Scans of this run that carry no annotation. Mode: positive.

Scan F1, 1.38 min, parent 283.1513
{56.9298, 43}
{89.0596, 63}
{95.8650, 57}
{164.9204, 148}
{164.9303, 89}
{196.2253, 58}
{198.9719, 56}
{245.1707, 55}
{283.1516, 1000}

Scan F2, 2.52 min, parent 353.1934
{70.0653, 57}
{84.0807, 41}
{86.0964, 33}
{87.9174, 30}
{90.9765, 64}
{139.1120, 42}
{163.0754, 51}
{223.0953, 35}
{308.8987, 34}
{353.1929, 1000}

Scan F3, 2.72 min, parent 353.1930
{70.0653, 38}
{80.9478, 45}
{90.9764, 52}
{91.8878, 36}
{134.8909, 38}
{139.1120, 90}
{249.1895, 44}
{256.9089, 38}
{289.1537, 47}
{353.1931, 1000}

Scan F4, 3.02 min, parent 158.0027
{55.9348, 150}
{78.9971, 162}
{97.0076, 446}
{106.9920, 869}
{113.9638, 229}
{125.0027, 1000}
{128.9509, 225}
{131.9744, 116}
{135.9456, 143}
{146.9615, 81}

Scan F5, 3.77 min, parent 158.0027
{55.9348, 126}
{78.9971, 180}
{90.9766, 306}
{97.0076, 457}
{106.9919, 930}
{113.9638, 183}
{125.0026, 1000}
{128.9508, 198}
{131.9743, 136}
{146.9614, 86}

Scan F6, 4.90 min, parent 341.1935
{80.9480, 117}
{81.0599, 70}
{82.9451, 66}
{90.9766, 526}
{91.8890, 122}
{204.9568, 98}
{269.1361, 121}
{285.1306, 73}
{330.1855, 75}
{341.1931, 1000}

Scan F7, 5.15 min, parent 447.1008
{90.9766, 124}
{93.9633, 37}
{106.9504, 35}
{128.9538, 38}
{142.9386, 341}
{311.1260, 1000}
{312.1296, 140}
{350.7943, 41}
{374.0244, 39}
{379.1134, 48}

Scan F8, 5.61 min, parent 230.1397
{54.0729, 33}
{95.0855, 72}
{121.1014, 57}
{138.0683, 46}
{148.0873, 77}
{176.1510, 45}
{177.9315, 43}
{195.1381, 86}
{212.1648, 120}
{230.1398, 1000}

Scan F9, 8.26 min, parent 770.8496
{90.9765, 482}
{91.8891, 53}
{158.9639, 558}
{226.9513, 1000}
{227.9546, 24}
{294.9388, 43}
{362.9261, 110}
{430.9136, 26}

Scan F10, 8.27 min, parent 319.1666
{90.9766, 81}
{97.0648, 25}
{182.8945, 38}
{184.8890, 1000}
{252.8757, 123}
{255.7750, 22}
{319.1663, 666}

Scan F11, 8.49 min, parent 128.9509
{77.9989, 139}
{84.0444, 25}
{86.0064, 67}
{87.0040, 1000}
{88.9525, 42}
{96.0092, 83}
{111.9684, 40}
{112.9668, 22}
{113.9637, 589}

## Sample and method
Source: Homo sapiens
MS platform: Q Exactive
Preparation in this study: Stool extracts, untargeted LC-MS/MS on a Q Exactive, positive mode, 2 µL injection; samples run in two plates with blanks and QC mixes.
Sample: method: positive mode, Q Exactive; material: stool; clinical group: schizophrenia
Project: Schizophrenia and aging study
Accession: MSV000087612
